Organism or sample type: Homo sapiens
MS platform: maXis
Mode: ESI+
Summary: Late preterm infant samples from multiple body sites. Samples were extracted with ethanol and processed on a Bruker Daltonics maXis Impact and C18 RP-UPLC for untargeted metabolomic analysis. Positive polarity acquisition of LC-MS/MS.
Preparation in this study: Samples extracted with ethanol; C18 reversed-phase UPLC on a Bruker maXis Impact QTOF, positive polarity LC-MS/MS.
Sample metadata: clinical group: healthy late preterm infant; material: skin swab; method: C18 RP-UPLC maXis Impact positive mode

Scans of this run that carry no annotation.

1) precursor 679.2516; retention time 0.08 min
365.1360 (100), 337.1051 (54), 366.1385 (19), 338.1086 (14), 367.1401 (4), 622.0274 (4), 368.1931 (2)

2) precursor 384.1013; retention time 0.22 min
203.0521 (100), 149.0596 (38), 105.0345 (17), 204.0576 (12), 143.0187 (8), 225.0611 (7), 250.9847 (6), 144.0187 (6), 199.0464 (6), 247.0085 (5)

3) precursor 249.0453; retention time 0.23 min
147.0141 (100), 119.0189 (57), 129.0027 (52), 131.0184 (48), 143.0186 (44), 161.0295 (41), 173.0303 (38), 101.0080 (37), 155.0176 (24), 149.0277 (23)

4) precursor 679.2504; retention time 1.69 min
365.1356 (100), 337.1051 (48), 366.1400 (23), 338.1069 (12), 339.1033 (2)

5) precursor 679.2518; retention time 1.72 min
365.1357 (100), 337.1041 (49), 366.1389 (25), 338.1087 (11), 367.1437 (3), 339.1129 (2)

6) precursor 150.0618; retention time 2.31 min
105.0344 (100), 95.0487 (24), 77.0412 (22), 106.0377 (9), 123.0783 (5)

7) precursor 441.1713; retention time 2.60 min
441.1718 (100), 252.1251 (9), 261.0646 (9), 251.1234 (6), 233.0789 (6), 204.0727 (6), 185.0430 (5), 202.0470 (5), 241.1420 (5), 275.1149 (4)

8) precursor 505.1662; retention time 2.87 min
505.1650 (100), 373.1236 (13), 281.1360 (9), 251.1235 (8), 283.1529 (7), 490.1478 (6), 265.1001 (5), 279.1194 (5), 370.1192 (5), 249.1078 (4)

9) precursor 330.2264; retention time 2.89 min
149.0584 (100), 105.0331 (25), 116.1068 (19), 123.1173 (6), 150.0638 (5), 142.1222 (4), 330.2295 (3), 115.0398 (3)

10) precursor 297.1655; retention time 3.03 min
297.1664 (100), 231.0527 (17), 202.1052 (16), 102.0906 (13), 279.1553 (8), 295.1515 (8), 249.0668 (8), 215.0351 (6), 216.1216 (5), 197.0106 (5)

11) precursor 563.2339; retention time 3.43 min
319.1042 (100), 301.0941 (43), 263.0784 (21), 245.0672 (16), 320.1078 (16), 267.1560 (15), 247.0918 (10), 563.2343 (8), 321.1213 (6), 302.0960 (5)

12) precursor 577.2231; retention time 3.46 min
577.2222 (100), 267.1544 (33), 337.1023 (10), 365.1342 (6), 265.1388 (5), 167.0686 (4), 307.1476 (4), 268.1599 (2), 263.1245 (2), 479.1591 (2)
